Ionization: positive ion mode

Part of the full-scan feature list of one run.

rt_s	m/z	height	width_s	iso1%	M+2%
1037	545.444	2.6e1	5	-	-
1037	893.431	2.3e1	4	-	-
1038	617.526	5.6e1	8	-	-
1038	579.520	5.6e1	8	-	-
1038	658.567	5.5e1	4	-	-
1038	710.615	3.0e1	5	-	-
1038	518.440	2.6e1	4	-	-
1038	557.548	2.3e1	6	-	-
1038	624.595	6.9e1	5	52	-
1038	651.608	5.7e1	3	-	-
1038	642.545	5.2e1	17	-	-
1038	229.135	3.8e1	10	-	-
1038	758.695	2.7e1	4	-	-
1038	498.472	2.5e1	4	48	-
1039	704.643	5.7e1	7	-	-
1039	775.481	5.5e1	3	-	-
1039	661.588	4.5e1	6	-	-
1039	670.578	4.4e1	9	-	-
1039	422.325	2.9e1	4	-	-
1039	519.424	2.4e1	11	-	-
1039	480.429	2.3e1	4	-	-
1039	217.105	1.6e1	4	-	-
1039	265.955	7.9e1	19	-	-
1039	554.519	7.1e1	11	-	-
1039	716.629	5.0e1	3	-	-
1039	526.496	5.0e1	25	-	-
1039	546.457	3.9e1	17	-	-
1039	625.481	2.1e1	4	-	-
1039	454.412	1.6e1	5	-	-
1039	391.276	1.4e1	4	-	-
1040	536.482	6.9e1	21	-	-
1040	692.645	6.0e1	16	-	-
1040	589.502	5.5e1	10	-	-
1040	686.609	4.6e1	6	-	-
1040	551.493	4.2e1	9	-	-
1040	545.433	2.7e1	4	-	-
1040	802.708	1.9e1	6	-	-
1040	103.962	1.7e1	8	-	-
1040	542.526	3.1e1	7	-	-
1040	530.803	2.0e1	3	-	-
1041	430.890	6.4e1	16	-	-
1041	565.509	5.6e1	12	-	-
1041	603.520	4.6e1	4	-	-
1041	443.306	4.5e1	6	-	-
1041	362.908	4.4e1	11	-	-
1041	611.591	4.1e1	6	-	-
1041	597.564	3.3e1	5	-	-
1041	523.461	2.8e1	10	-	-
1041	605.857	2.3e1	4	-	-
1041	482.439	2.0e1	5	-	-
1041	593.534	7.2e1	5	-	-
1041	576.509	6.8e1	2	-	-
1041	421.308	5.5e1	5	-	-
1041	614.512	4.6e1	7	-	-
1041	520.441	3.9e1	8	-	-
1041	641.524	3.1e1	5	-	-
1041	572.468	2.7e1	7	-	-
1041	741.842	1.4e1	5	-	-
1042	553.518	5.1e1	12	-	-
1042	631.539	4.8e1	6	-	-
1042	663.608	4.7e1	11	-	-
1042	598.591	3.6e1	5	-	-
1042	585.466	3.0e1	4	-	-
1042	640.519	3.0e1	5	-	-
1042	498.470	2.9e1	5	-	-
1042	530.436	1.8e1	4	-	-
1042	676.620	7.9e1	13	-	-
1042	619.542	6.3e1	9	-	-
1042	672.590	5.5e1	4	-	-
1042	129.991	5.1e1	23	-	-
1042	702.627	4.7e1	7	-	-
1042	706.647	4.7e1	2	-	-
1042	629.532	4.1e1	6	-	-
1042	643.540	3.8e1	9	-	-
1042	401.921	2.9e1	6	-	-
1042	569.414	1.5e1	4	-	-
1042	530.820	1.5e1	4	-	-
1043	538.498	7.3e1	11	-	-
1043	588.506	6.3e1	17	-	-
1043	577.503	6.0e1	15	-	-
1043	718.658	4.4e1	4	-	-
1043	182.187	3.2e1	6	-	-
1043	146.983	2.9e1	8	-	-
1043	529.389	1.9e1	7	-	-
1043	197.970	1.9e1	6	-	-
1043	602.518	7.1e1	24	-	-
1043	688.617	6.1e1	5	-	-
1043	581.543	5.5e1	9	-	-
1043	524.483	4.9e1	3	-	-
1043	628.528	4.8e1	4	-	-
1043	682.592	4.8e1	4	-	-
1043	587.499	4.1e1	4	-	-
1043	555.525	3.5e1	5	-	-
1044	469.901	5.0e1	13	-	-
1044	680.638	4.9e1	4	-	-
1044	677.620	4.5e1	9	-	-
1044	144.983	4.0e1	5	-	-
1044	675.602	3.7e1	8	-	-
1044	802.729	2.1e1	5	-	-
1044	540.512	6.4e1	41	-	-
1044	548.479	5.7e1	11	-	-
1044	536.474	5.6e1	4	-	-
1044	656.563	4.1e1	3	-	-
1044	433.310	2.2e1	10	-	-
1045	574.493	4.7e1	6	-	-
1045	700.616	4.6e1	5	-	-
1045	734.704	2.9e1	8	-	-
1045	669.575	2.0e1	4	-	-
1045	783.603	1.8e1	3	-	-
1045	678.625	7.1e1	5	-	-
1045	576.509	6.9e1	11	-	-
1045	581.529	4.4e1	6	-	-
1045	714.628	4.2e1	6	-	-
1045	687.594	3.6e1	5	-	-
1045	700.442	1.8e1	3	-	-
1045	466.409	1.8e1	6	-	-
1046	658.578	7.1e1	10	-	-
1046	605.525	6.3e1	11	-	-
1046	546.474	4.2e1	3	-	-
1046	833.401	6.4e1	3	-	-
1046	649.585	5.0e1	4	-	-
1046	603.518	4.7e1	4	-	-
1046	725.345	3.9e1	3	-	-
1046	712.604	3.2e1	5	-	-
1047	688.608	5.5e1	6	-	-
1047	686.601	4.2e1	10	-	-
1047	1221.635	3.6e1	4	81	-
1047	537.482	3.5e1	10	-	-
1047	671.561	3.3e1	4	-	-
1047	496.461	2.9e1	5	-	-
1047	933.425	2.4e1	5	-	-
1047	719.668	2.1e1	3	-	-
1047	749.398	2.0e1	3	-	-
1047	550.493	7.8e1	25	-	-
1047	588.496	6.1e1	4	-	-
1047	845.512	3.5e1	3	-	-
1047	492.422	2.6e1	3	-	-
1048	638.594	6.9e1	9	-	-
1048	338.323	6.1e1	3	-	-
1048	635.577	6.0e1	19	-	-
1048	508.454	4.3e1	10	-	-
1048	575.482	4.0e1	15	-	-
1048	718.680	3.8e1	5	-	-
1048	541.513	3.5e1	8	-	-
1048	533.447	3.3e1	11	-	-
1048	556.539	3.0e1	6	-	-
1048	655.547	2.9e1	7	-	-
1048	734.718	2.9e1	4	-	-
1048	703.641	2.9e1	4	-	-
1048	511.468	2.5e1	8	-	-
1048	547.467	2.4e1	6	-	-
1048	568.542	7.3e1	3	-	-
1048	590.529	6.7e1	4	-	-
1048	623.580	6.1e1	10	-	-
1048	672.586	5.3e1	9	68	-
1048	565.507	5.0e1	3	-	-
1048	643.528	3.2e1	5	-	-
1049	562.500	7.3e1	7	-	-
1049	615.508	5.2e1	5	-	-
1049	560.477	4.6e1	11	-	-
1049	689.616	3.2e1	3	-	-
1049	513.482	2.5e1	5	-	-
1049	545.438	2.0e1	5	-	-
1049	470.445	1.4e1	3	-	-
1049	554.529	6.5e1	14	-	-
1049	619.553	5.8e1	4	-	-
1049	628.541	5.6e1	4	-	-
1049	682.601	4.2e1	4	-	-
1049	496.454	4.1e1	6	-	-
1049	512.485	3.9e1	9	-	-
1049	741.817	1.6e1	4	-	-
1050	663.602	5.8e1	4	-	-
1050	524.479	4.9e1	6	-	-
1050	558.452	3.5e1	3	-	-
1050	419.287	3.2e1	3	-	-
1050	506.441	3.2e1	7	-	-
1050	518.441	2.7e1	6	-	-
1050	746.686	2.7e1	6	-	-
1050	530.788	1.8e1	4	-	-
1050	529.391	1.7e1	4	-	-
1050	676.613	6.6e1	4	-	-
1050	536.486	5.9e1	9	-	-
1050	591.524	5.8e1	26	-	-
1050	587.482	3.6e1	9	-	-
1050	742.659	3.4e1	9	-	-
1050	304.961	3.2e1	25	-	-
1050	455.285	2.7e1	5	-	-
1050	544.456	2.4e1	5	-	-
1050	507.442	2.0e1	4	-	-
1050	741.659	1.5e1	6	-	-
1051	552.509	7.9e1	21	-	-
1051	522.470	5.6e1	11	-	-
1051	540.505	5.2e1	7	-	-
1051	629.520	4.6e1	10	-	-
1051	215.122	2.7e1	5	-	-
1051	527.507	2.3e1	3	-	-
1051	526.495	4.9e1	10	-	-
1051	728.640	4.1e1	9	-	-
1051	720.669	3.3e1	6	-	-
1051	468.421	1.5e1	5	-	-
1052	822.461	7.9e1	10	-	-
1052	704.633	6.1e1	6	-	-
1052	603.507	4.9e1	3	-	-
1052	559.447	3.5e1	4	-	-
1052	421.307	2.7e1	5	-	-
1052	568.536	7.8e1	12	-	-
1052	579.517	5.4e1	6	-	-
1052	597.562	5.2e1	4	-	-
1052	563.494	4.4e1	3	-	-
1052	707.640	3.5e1	5	-	-
1052	523.465	3.1e1	9	-	-
1052	541.520	2.8e1	4	-	-
1052	699.593	2.0e1	9	-	-
1052	470.439	1.5e1	6	-	-
1053	576.506	6.4e1	17	-	-
1053	680.642	4.3e1	6	-	-
1053	684.569	4.1e1	4	-	-
1053	586.480	3.8e1	6	-	-
1053	698.615	3.6e1	8	-	-
1053	518.423	2.3e1	6	-	-
1053	492.418	2.3e1	9	-	-
1053	419.297	2.1e1	6	-	-
1053	486.219	1.5e1	5	-	-
1053	478.398	1.3e1	3	-	-
1053	664.623	6.5e1	5	-	-
1053	554.517	6.1e1	7	-	-
1053	602.526	5.8e1	11	-	-
1053	567.521	5.6e1	4	-	-
1053	338.324	5.4e1	7	-	-
1053	581.539	5.4e1	7	-	-
1053	694.655	4.9e1	4	-	-
1053	589.505	3.8e1	5	-	-
1053	613.504	3.8e1	3	-	-
1053	520.451	3.4e1	12	-	-
1053	466.401	2.9e1	9	-	-
1053	959.504	2.5e1	8	-	-
1053	756.660	2.3e1	4	-	-
1053	217.102	2.1e1	4	-	-
1053	768.679	1.6e1	7	-	-
1054	638.607	6.4e1	6	-	-
1054	595.545	5.9e1	4	-	-
1054	647.582	5.8e1	4	-	-
1054	182.190	4.4e1	9	-	-
1054	601.498	3.9e1	7	-	-
1054	668.584	3.6e1	5	-	-
1054	596.571	7.9e1	4	-	-
1054	621.555	5.2e1	3	-	-
1054	586.491	4.8e1	16	-	-
1054	553.511	4.2e1	3	-	-
1054	565.505	4.1e1	3	-	-
1054	102.132	3.9e1	24	-	-
1054	584.571	3.8e1	5	-	-
1054	551.489	3.4e1	4	-	-
1054	657.544	3.2e1	5	-	-
1054	639.506	2.7e1	3	-	-
1055	676.618	6.3e1	4	-	-
1055	186.144	4.1e1	5	-	-
1055	583.564	3.8e1	8	-	-
1055	429.348	3.8e1	5	-	-
1055	716.650	3.8e1	8	-	-
1055	539.498	3.3e1	5	-	-
1055	667.538	3.2e1	6	-	-
1055	705.633	3.1e1	5	-	-
1055	673.600	2.2e1	7	-	-
1055	548.486	5.4e1	7	-	-
1055	536.477	5.4e1	4	-	-
1055	615.505	4.5e1	4	-	-
1055	273.159	3.9e1	7	-	-
1055	546.455	3.6e1	3	-	-
1055	669.545	2.5e1	3	-	-
1056	182.186	2.5e1	4	-	-
1056	493.422	1.8e1	6	-	-
1056	509.449	1.7e1	3	-	-
1056	103.962	7.7e1	5	-	-
1056	730.658	4.1e1	5	-	-
1056	545.428	2.7e1	6	-	-
1056	571.455	2.5e1	5	-	-
1057	129.991	4.7e1	18	-	-
1057	229.133	3.5e1	6	-	-
1057	105.962	3.4e1	5	-	-
1057	326.859	3.0e1	11	-	-
1057	559.469	2.8e1	5	-	-
1057	582.542	6.8e1	3	-	-
1057	441.283	5.1e1	6	-	-
1057	729.630	1.7e1	4	-	-
1058	688.612	5.7e1	9	-	-
1058	401.914	5.2e1	9	-	-
1058	413.248	4.2e1	11	-	-
1058	597.470	2.6e1	9	-	-
1058	598.793	2.0e1	4	-	-
1058	462.824	1.6e1	10	-	-
1058	734.741	5.3e1	4	-	-
1058	557.448	2.3e1	8	-	-
1059	821.472	7.6e1	6	-	-
1059	672.587	5.0e1	11	-	-
1059	696.606	3.2e1	3	-	-
1059	689.603	2.9e1	3	-	-
1059	722.370	2.3e1	6	-	-
1059	621.388	7.8e1	9	-	-
1059	656.559	3.4e1	5	-	-
1059	732.645	3.1e1	4	-	-
1059	909.716	2.2e1	4	-	-
1059	431.897	2.2e1	6	-	-
1059	725.584	1.4e1	5	-	-
1060	636.583	7.9e1	3	-	-
1060	591.507	5.0e1	6	-	-
1060	708.646	4.2e1	3	-	-
1060	572.478	3.1e1	5	-	-
1060	1285.664	2.8e1	5	-	-
1060	1217.665	2.8e1	5	-	-
1060	294.932	2.3e1	3	-	-
1060	446.865	1.7e1	3	-	-
1060	538.500	4.7e1	7	-	-
1060	682.596	3.6e1	5	-	-
1060	1382.618	3.0e1	6	-	-
1060	712.601	2.7e1	6	-	-
1060	1249.620	2.3e1	5	-	-
1060	1654.522	2.0e1	4	-	-
1060	1082.741	1.6e1	5	-	-
1061	938.692	5.5e1	9	-	-
1061	537.868	5.1e1	4	-	-
1061	649.585	4.8e1	10	-	-
1061	560.471	3.7e1	5	-	-
1061	570.561	3.3e1	6	-	-
1061	522.458	2.9e1	3	-	-
1061	823.457	2.1e1	4	-	-
1061	512.485	2.0e1	3	-	-
1061	1110.705	6.4e1	7	-	-
1061	673.838	6.3e1	7	-	-
1061	870.701	6.0e1	11	-	-
1061	644.551	5.9e1	4	-	-
1061	809.790	5.4e1	11	-	-
1061	1221.635	3.2e1	10	94	-
1061	1482.521	2.9e1	6	-	-
1061	975.712	2.6e1	7	-	-
1061	710.594	2.1e1	5	-	-
1061	494.425	1.9e1	4	-	-
1061	1008.728	1.5e1	6	-	-
1062	1178.663	6.0e1	8	-	-
1062	560.482	3.5e1	4	-	-
1062	1346.589	3.4e1	4	-	-
1062	1149.680	3.1e1	7	-	-
1062	703.821	2.7e1	7	-	-
1062	709.591	2.5e1	4	-	-
1062	733.671	2.4e1	4	-	-
1062	590.515	6.7e1	5	-	-
1062	579.525	5.4e1	4	-	-
1062	617.528	5.0e1	3	-	-
1062	1006.663	4.9e1	6	-	-
1062	1013.739	3.9e1	7	-	-
1062	635.588	3.5e1	3	-	-
1062	1518.578	2.5e1	6	-	-
1062	650.795	1.7e1	6	-	-
1062	808.756	1.4e1	5	-	-
1063	1110.688	6.7e1	5	-	-
1063	676.618	6.0e1	7	-	-
1063	1246.650	4.9e1	7	-	-
1063	1074.639	4.7e1	7	-	-
1063	637.594	4.4e1	4	-	-
1063	641.543	3.6e1	4	-	-
1063	294.929	2.3e1	7	-	-
1063	506.432	2.2e1	9	-	-
1063	760.725	2.2e1	9	-	-
1063	664.607	7.1e1	11	-	-
1063	607.552	5.1e1	7	-	-
1063	562.486	5.0e1	8	-	-
1063	631.538	4.1e1	3	-	-
1063	273.164	3.4e1	6	-	-
1063	670.585	3.3e1	6	-	-
1063	555.535	3.3e1	5	-	-
1063	922.713	2.3e1	5	-	-
1064	646.568	7.5e1	7	-	-
1064	605.850	6.0e1	4	-	-
1064	690.630	5.8e1	7	60	-
1064	658.585	5.7e1	7	-	-
1064	621.570	5.6e1	5	-	-
1064	550.490	5.4e1	10	-	-
1064	587.485	4.3e1	5	-	-
1064	574.489	4.3e1	7	-	-
1064	581.541	4.3e1	10	-	-
1064	693.637	3.4e1	5	-	-
1064	607.543	6.8e1	7	-	-
1064	561.474	3.1e1	4	-	-
1065	582.554	7.5e1	9	-	-
1065	1421.659	2.9e1	4	-	-
1065	556.538	2.4e1	6	-	-
1065	796.713	2.2e1	4	-	-
1065	907.726	2.1e1	4	-	-
1065	1058.699	2.0e1	4	-	-
1065	490.405	1.9e1	4	-	-
1065	469.894	7.1e1	5	-	-
1065	616.525	6.4e1	6	-	-
1065	554.524	5.7e1	11	-	-
1065	588.506	5.4e1	7	-	-
1065	575.485	4.7e1	4	-	-
1065	601.503	4.2e1	5	-	-
1065	615.506	4.1e1	4	-	-
1065	563.493	3.7e1	6	-	-
1065	229.137	3.3e1	9	-	-
1065	661.583	3.1e1	4	-	-
